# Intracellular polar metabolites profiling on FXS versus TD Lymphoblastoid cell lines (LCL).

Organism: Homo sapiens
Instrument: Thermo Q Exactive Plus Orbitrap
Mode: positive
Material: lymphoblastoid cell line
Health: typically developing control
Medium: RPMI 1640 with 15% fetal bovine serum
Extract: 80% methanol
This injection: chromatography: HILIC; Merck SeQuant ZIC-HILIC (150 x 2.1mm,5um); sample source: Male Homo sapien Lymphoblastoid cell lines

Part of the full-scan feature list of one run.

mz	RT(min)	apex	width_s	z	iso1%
187.108	6.23	1.6e5	25	-	-
182.048	6.23	1.1e5	15	-	-
122.006	6.23	6.5e4	35	-	-
165.068	6.23	6.4e4	46	-	-
222.112	6.23	5.9e4	23	-	-
139.112	6.23	3.7e4	38	-	-
154.086	6.23	3.7e4	33	-	-
212.128	6.23	3.5e4	20	-	-
190.012	6.23	3.1e4	12	-	-
250.891	6.23	2.4e4	9	-	-
125.096	6.23	2.3e4	7	-	-
148.097	6.26	4.0e5	20	1	10
111.056	6.26	1.1e5	59	-	-
96.064	6.26	3.7e4	19	-	-
198.017	6.26	3.5e4	10	-	-
279.101	6.26	2.6e4	26	-	-
203.139	6.28	2.3e5	13	-	-
168.946	6.28	4.6e4	35	-	-
126.091	6.28	4.2e4	36	-	-
234.918	6.28	3.8e4	26	-	-
235.169	6.28	3.5e4	33	-	-
161.132	6.28	3.2e4	23	-	-
222.189	6.28	2.5e4	9	-	-
238.074	6.28	2.4e4	9	-	-
297.242	6.28	2.3e4	16	-	-
147.076	6.31	3.6e5	15	1	7
178.107	6.31	1.6e5	32	-	-
89.108	6.31	8.5e4	51	-	-
244.118	6.31	3.0e4	13	-	-
138.128	6.31	2.6e4	7	-	-
200.128	6.31	2.4e4	10	-	-
127.050	6.33	2.5e5	16	-	-
134.081	6.33	2.0e5	15	-	-
257.074	6.33	6.9e4	12	-	-
166.072	6.33	5.7e4	13	-	-
164.930	6.33	3.8e4	35	-	-
78.956	6.33	3.3e4	35	-	-
183.101	6.33	2.5e4	13	-	-
129.102	6.36	3.2e5	16	-	-
141.051	6.36	1.1e5	46	-	-
221.074	6.36	7.2e4	16	-	-
160.133	6.36	6.3e4	16	-	-
220.040	6.36	6.3e4	12	-	-
118.090	6.36	5.1e4	6	-	-
161.096	6.36	5.0e4	44	-	-
140.143	6.36	4.3e4	15	-	-
175.071	6.36	3.8e4	15	-	-
204.226	6.36	3.4e4	35	-	-
256.059	6.36	3.1e4	16	-	-
120.091	6.36	2.6e4	13	-	-
254.211	6.36	2.4e4	20	-	-
124.087	6.38	1.5e5	48	-	-
158.118	6.38	1.2e5	25	-	-
118.082	6.38	5.9e4	15	-	-
148.076	6.38	4.8e4	42	-	-
202.043	6.38	4.0e4	10	-	-
446.167	6.38	3.6e4	13	-	-
235.913	6.38	3.3e4	29	-	-
263.135	6.38	2.8e4	9	-	-
226.122	6.38	2.7e4	38	-	-
171.096	6.40	9.4e4	16	-	-
244.079	6.40	9.1e4	42	-	-
95.086	6.40	5.0e4	45	-	-
314.269	6.40	4.4e4	45	-	-
93.070	6.40	3.9e4	33	-	-
206.154	6.40	3.4e4	26	-	-
280.162	6.40	3.3e4	12	-	-
192.087	6.40	3.3e4	13	-	-
168.102	6.40	3.1e4	41	-	-
153.091	6.40	2.4e4	17	-	-
198.974	6.43	1.9e5	17	-	-
155.010	6.43	9.7e4	10	-	-
212.085	6.43	7.2e4	7	-	-
212.106	6.43	6.5e4	39	-	-
237.164	6.43	5.7e4	39	-	-
193.159	6.43	5.5e4	41	-	-
201.164	6.43	5.4e4	51	-	-
97.040	6.43	4.6e4	42	-	-
162.050	6.43	4.6e4	9	-	-
195.138	6.43	4.1e4	42	-	-
215.094	6.43	4.1e4	35	-	-
240.142	6.43	3.8e4	44	-	-
222.108	6.43	3.7e4	7	-	-
339.264	6.43	3.4e4	17	-	-
132.089	6.43	3.2e4	32	-	-
377.228	6.43	2.9e4	10	-	-
224.112	6.43	2.6e4	12	-	-
358.233	6.43	2.5e4	12	-	-
114.092	6.45	3.7e5	79	-	-
146.081	6.45	2.6e5	17	-	-
284.099	6.45	9.6e4	9	-	-
372.319	6.45	8.4e4	45	-	-
182.190	6.45	6.7e4	17	-	-
211.169	6.45	6.1e4	54	-	-
166.046	6.45	4.1e4	23	-	-
176.992	6.45	4.0e4	10	-	-
156.077	6.45	3.8e4	31	-	-
105.045	6.45	3.4e4	23	-	-
236.164	6.45	2.4e4	12	-	-
217.118	6.48	8.1e4	20	-	-
172.097	6.48	5.2e4	45	-	-
188.092	6.48	3.3e4	28	-	-
168.065	6.48	2.7e4	38	-	-
145.134	6.50	8.7e4	92	-	-
142.086	6.50	7.7e4	28	-	-
122.071	6.50	7.6e4	51	-	-
275.103	6.50	5.7e4	13	-	-
160.108	6.52	1.0e5	10	-	-
306.081	6.52	7.9e4	12	-	-
214.099	6.55	8.6e4	45	-	-
200.027	6.55	7.4e4	9	-	-
192.074	6.55	7.0e4	10	-	-
116.047	6.57	2.6e5	14	-	-
283.132	6.57	2.3e5	13	-	-
220.093	6.57	1.3e5	24	-	-
237.196	6.57	9.1e4	7	-	-
167.107	6.57	8.6e4	30	-	-
400.115	6.60	1.9e5	6	-	-
98.060	6.60	1.9e5	19	-	-
236.072	6.60	1.6e5	33	-	-
219.019	6.60	1.3e5	20	-	-
109.076	6.60	1.2e5	27	-	-
337.178	6.60	1.2e5	9	-	-
378.132	6.62	2.3e5	22	-	-
294.129	6.62	2.0e5	16	-	-
81.045	6.62	1.9e5	77	-	-
384.143	6.62	1.8e5	11	-	-
365.105	6.62	1.4e5	30	-	-
115.768	6.62	1.3e5	17	-	-
208.100	6.62	1.3e5	25	-	-
390.148	6.64	4.4e5	9	-	-
297.079	6.64	2.7e5	11	-	-
483.229	6.64	2.5e5	7	-	-
192.576	6.64	2.0e5	9	-	-
310.107	6.64	1.9e5	11	-	-
116.376	6.64	1.2e5	14	-	-
166.064	6.64	1.1e5	95	-	-
91.055	6.64	8.1e4	108	-	-
113.108	6.67	4.0e5	157	-	-
231.134	6.67	1.7e5	11	-	-
80.050	6.67	1.2e5	20	-	-
115.767	6.67	1.1e5	7	-	-
188.176	6.67	8.5e4	23	-	-
203.139	6.69	3.7e5	13	-	-
116.681	6.69	2.6e5	16	-	-
115.465	6.69	2.6e5	16	-	-
138.053	6.69	2.6e5	17	-	-
371.121	6.69	1.6e5	13	-	-
71.063	6.69	1.2e5	7	-	-
71.073	6.69	9.8e4	17	-	-
116.089	6.72	3.6e5	9	-	-
189.123	6.72	1.4e5	13	-	-
239.148	6.72	1.2e5	59	-	-
445.164	6.74	3.1e5	35	-	-
241.154	6.74	2.6e5	14	-	-
226.045	6.74	1.8e5	11	-	-
160.097	6.74	1.4e5	24	-	-
73.077	6.76	3.9e5	9	-	-
116.032	6.76	3.4e5	11	-	-
116.061	6.76	3.3e5	19	-	-
215.154	6.76	2.6e5	16	-	-
221.186	6.76	2.5e5	16	-	-
74.072	6.76	2.1e5	6	-	-
129.139	6.76	1.8e5	13	-	-
91.089	6.76	1.7e5	14	-	-
123.044	6.76	1.5e5	9	-	-
94.066	6.76	1.5e5	9	-	-
158.092	6.76	1.1e5	14	-	-
119.049	6.76	1.1e5	7	-	-
146.165	6.76	6.6e4	30	-	-
252.144	6.76	6.6e4	16	-	-
136.076	6.81	4.4e5	17	-	-
143.082	6.81	1.2e5	13	-	-
90.096	6.81	9.6e4	6	-	-
219.059	6.81	9.4e4	9	-	-
90.085	6.81	8.0e4	6	-	-
198.124	6.81	7.5e4	17	-	-
206.102	6.84	1.8e5	16	-	-
165.068	6.84	7.5e4	38	-	-
170.117	6.84	6.2e4	14	-	-
400.244	6.84	5.0e4	42	-	-
218.211	6.84	4.6e4	26	-	-
204.226	6.84	3.8e4	22	-	-
146.081	6.86	3.3e5	16	-	-
268.211	6.86	1.4e5	26	-	-
124.059	6.86	8.9e4	42	-	-
90.084	6.86	8.7e4	13	-	-
90.101	6.86	6.9e4	10	-	-
200.027	6.86	6.8e4	16	-	-
102.067	6.86	6.5e4	16	-	-
143.118	6.86	6.5e4	12	-	-
482.405	6.86	5.3e4	43	-	-
300.201	6.86	5.3e4	10	-	-
218.025	6.86	4.7e4	9	-	-
186.149	6.86	4.5e4	59	-	-
200.201	6.86	3.4e4	7	-	-
155.082	6.86	3.0e4	22	-	-
115.123	6.88	1.8e5	43	-	-
279.093	6.88	5.5e4	36	-	-
186.222	6.88	5.1e4	42	-	-
158.118	6.88	5.1e4	42	-	-
187.144	6.88	4.1e4	7	-	-
95.061	6.91	3.8e5	40	-	-
229.154	6.91	2.6e5	13	-	-
87.092	6.91	2.5e5	104	-	-
85.077	6.91	1.1e5	52	-	-
129.102	6.91	1.1e5	40	-	-
261.109	6.91	1.0e5	6	-	-
132.121	6.91	8.0e4	9	-	-
122.072	6.91	7.3e4	45	-	-
136.112	6.91	6.3e4	43	-	-
180.138	6.91	6.0e4	49	-	-
114.128	6.91	5.9e4	35	-	-
158.986	6.91	5.5e4	25	-	-
101.071	6.91	5.2e4	36	-	-
233.915	6.91	5.1e4	9	-	-
209.154	6.91	5.0e4	49	-	-
150.112	6.91	4.9e4	35	-	-
103.095	6.91	4.8e4	13	-	-
215.223	6.91	4.5e4	25	-	-
231.120	6.91	4.4e4	12	-	-
126.103	6.91	4.4e4	30	-	-
164.070	6.91	3.8e4	20	-	-
169.097	6.91	3.3e4	7	-	-
82.014	6.91	3.2e4	10	-	-
165.102	6.91	3.2e4	10	-	-
106.065	6.91	3.2e4	12	-	-
183.078	6.91	3.1e4	19	-	-
141.091	6.91	2.8e4	51	-	-
203.223	6.93	3.4e5	81	-	-
216.975	6.93	1.5e5	19	-	-
186.124	6.93	1.1e5	53	-	-
193.143	6.93	5.4e4	13	-	-
237.196	6.93	4.8e4	43	-	-
133.061	6.93	3.2e4	6	-	-
468.389	6.93	2.8e4	7	-	-
200.237	6.93	2.8e4	19	-	-
333.169	6.96	3.1e5	13	1	13
125.038	6.96	9.5e4	33	-	-
110.060	6.96	8.5e4	36	-	-
151.112	6.96	6.3e4	62	-	-
212.084	6.96	5.6e4	9	-	-
161.092	6.96	5.4e4	17	-	-
168.946	6.96	4.7e4	19	-	-
195.138	6.96	4.4e4	56	-	-
202.107	6.96	3.6e4	39	-	-
174.112	6.96	3.4e4	36	-	-
198.017	6.96	3.1e4	19	-	-
199.176	6.96	2.9e4	12	-	-
168.102	6.96	2.7e4	45	-	-
128.954	6.98	4.4e5	23	-	-
157.170	6.98	9.1e4	39	-	-
290.165	6.98	5.0e4	35	-	-
174.149	6.98	3.8e4	25	-	-
163.033	6.98	2.6e4	9	-	-
146.092	7.00	7.2e4	17	-	-
140.118	7.00	6.7e4	39	-	-
180.044	7.00	6.5e4	30	-	-
162.126	7.00	5.5e4	16	-	-
186.944	7.00	4.9e4	22	-	-
343.234	7.00	4.8e4	10	-	-
147.080	7.00	4.5e4	12	-	-
224.128	7.00	4.4e4	36	-	-
120.972	7.00	3.9e4	19	-	-
196.126	7.00	3.0e4	39	-	-
137.984	7.00	2.6e4	13	-	-
139.018	7.03	2.7e5	48	-	-
94.046	7.03	6.1e4	13	-	-
146.111	7.03	5.2e4	6	-	-
176.143	7.03	3.2e4	6	-	-
843.108	7.03	2.9e4	16	-	-
163.109	7.05	1.2e5	12	-	-
89.108	7.05	1.0e5	27	-	-
97.992	7.05	9.8e4	38	-	-
146.123	7.05	7.2e4	10	-	-
240.107	7.05	6.1e4	7	-	-
142.159	7.05	4.1e4	25	-	-
183.102	7.05	3.0e4	36	-	-
239.128	7.08	5.8e4	40	-	-
220.133	7.08	4.5e4	38	-	-
173.165	7.08	4.2e4	33	-	-
165.070	7.08	4.1e4	35	-	-
280.162	7.08	3.3e4	30	-	-
125.082	7.08	3.3e4	46	-	-
173.129	7.08	2.7e4	33	-	-
143.154	7.08	2.5e4	10	-	-
156.991	7.10	1.2e5	30	-	-
113.071	7.10	7.4e4	46	-	-
177.051	7.10	4.8e4	12	-	-
225.196	7.10	2.9e4	25	-	-
164.930	7.10	2.7e4	16	-	-
452.394	7.10	2.2e4	10	-	-
119.086	7.12	1.2e5	85	-	-
165.051	7.12	1.2e5	12	-	-
810.133	7.12	6.8e4	10	-	-
842.996	7.12	5.8e4	12	-	-
436.342	7.12	4.9e4	27	-	-
277.089	7.12	4.4e4	14	-	-
170.129	7.12	3.5e4	56	-	-
202.082	7.12	2.9e4	7	-	-
197.090	7.15	1.5e5	10	-	-
203.053	7.15	9.3e4	12	-	-
364.117	7.15	7.9e4	10	-	-
212.084	7.15	6.3e4	9	-	-
147.114	7.15	4.2e4	30	-	-
339.264	7.15	4.2e4	12	-	-
224.112	7.15	3.2e4	14	-	-
122.060	7.15	3.2e4	35	-	-
267.173	7.15	2.8e4	20	-	-
115.095	7.15	2.5e4	32	-	-
173.092	7.17	2.6e5	13	-	-
183.160	7.17	5.3e4	38	-	-
190.050	7.17	4.5e4	26	-	-
104.104	7.17	4.4e4	12	-	-
222.097	7.17	3.5e4	26	-	-
570.457	7.17	3.0e4	35	-	-
394.352	7.17	2.6e4	7	-	-
288.253	7.17	2.3e4	14	-	-
245.136	7.20	4.3e5	20	1	12
181.008	7.20	1.4e5	14	-	-
156.102	7.20	1.3e5	17	-	-
157.079	7.20	6.7e4	27	-	-
104.111	7.20	5.1e4	27	-	-
261.131	7.20	4.7e4	17	-	-
243.185	7.20	4.6e4	16	-	-
402.144	7.20	3.9e4	13	-	-
285.210	7.20	3.4e4	16	-	-
200.128	7.20	2.8e4	10	-	-
164.143	7.20	2.7e4	12	-	-
142.050	7.20	2.7e4	9	-	-
284.961	7.20	2.5e4	10	-	-
188.092	7.20	2.2e4	6	-	-
213.123	7.22	2.0e5	16	-	-
284.197	7.22	1.7e5	13	-	-
244.129	7.22	9.1e4	16	-	-
115.087	7.22	8.1e4	86	-	-
416.373	7.22	8.0e4	33	-	-
231.120	7.22	7.6e4	14	-	-
163.075	7.22	7.6e4	39	-	-
146.154	7.22	5.0e4	40	-	-
153.102	7.22	3.2e4	9	-	-
279.102	7.22	3.2e4	39	-	-
184.133	7.22	2.8e4	20	-	-
121.101	7.22	2.7e4	12	-	-
88.048	7.22	2.3e4	12	-	-
326.378	7.22	2.1e4	23	-	-
385.128	7.24	2.0e5	13	-	-
201.087	7.24	4.1e4	17	-	-
161.132	7.24	3.1e4	33	-	-
151.087	7.24	2.7e4	26	-	-
345.087	7.24	2.7e4	9	-	-
175.090	7.24	2.3e4	12	-	-
257.153	7.27	9.9e4	20	-	-
277.199	7.27	7.8e4	40	-	-
149.027	7.27	7.4e4	12	-	-
188.035	7.27	7.0e4	13	-	-
100.040	7.27	5.6e4	40	-	-
247.129	7.27	4.4e4	16	-	-
154.086	7.27	3.4e4	42	-	-
254.211	7.27	2.6e4	20	-	-
111.092	7.29	4.2e5	25	-	-
168.069	7.29	2.2e5	39	-	-
80.948	7.29	1.5e5	25	-	-
147.022	7.29	8.5e4	14	-	-
99.056	7.29	6.4e4	59	-	-
104.104	7.29	6.1e4	22	-	-
82.945	7.29	5.2e4	23	-	-
145.097	7.29	5.1e4	42	-	-
149.071	7.29	5.1e4	12	-	-
292.035	7.29	4.9e4	13	-	-
83.086	7.29	4.4e4	40	-	-
247.079	7.29	3.7e4	6	-	-
148.112	7.29	3.5e4	22	-	-
141.066	7.29	3.5e4	43	-	-
226.122	7.29	3.3e4	20	-	-
197.165	7.29	3.2e4	19	-	-
185.128	7.29	3.1e4	19	-	-
173.078	7.29	2.8e4	10	-	-
149.074	7.29	2.7e4	14	-	-
167.154	7.29	2.5e4	14	-	-
377.229	7.29	2.3e4	22	-	-
112.896	7.29	2.3e4	13	-	-
368.425	7.29	2.2e4	7	-	-
204.087	7.32	2.2e5	12	-	-
112.051	7.32	7.3e4	43	-	-
425.170	7.32	5.4e4	7	-	-
279.118	7.32	4.0e4	7	-	-
256.979	7.32	3.8e4	12	-	-
102.055	7.32	3.1e4	14	-	-
85.065	7.32	3.0e4	13	-	-
135.117	7.32	3.0e4	33	-	-
201.123	7.32	2.6e4	7	-	-
167.118	7.32	2.6e4	20	-	-
106.053	7.32	1.9e4	10	-	-
149.128	7.34	2.9e5	12	-	-
269.039	7.34	2.0e5	10	-	-
235.092	7.34	1.7e5	10	-	-
344.091	7.34	1.6e5	9	-	-
380.112	7.34	1.4e5	10	-	-
203.102	7.34	1.1e5	12	-	-
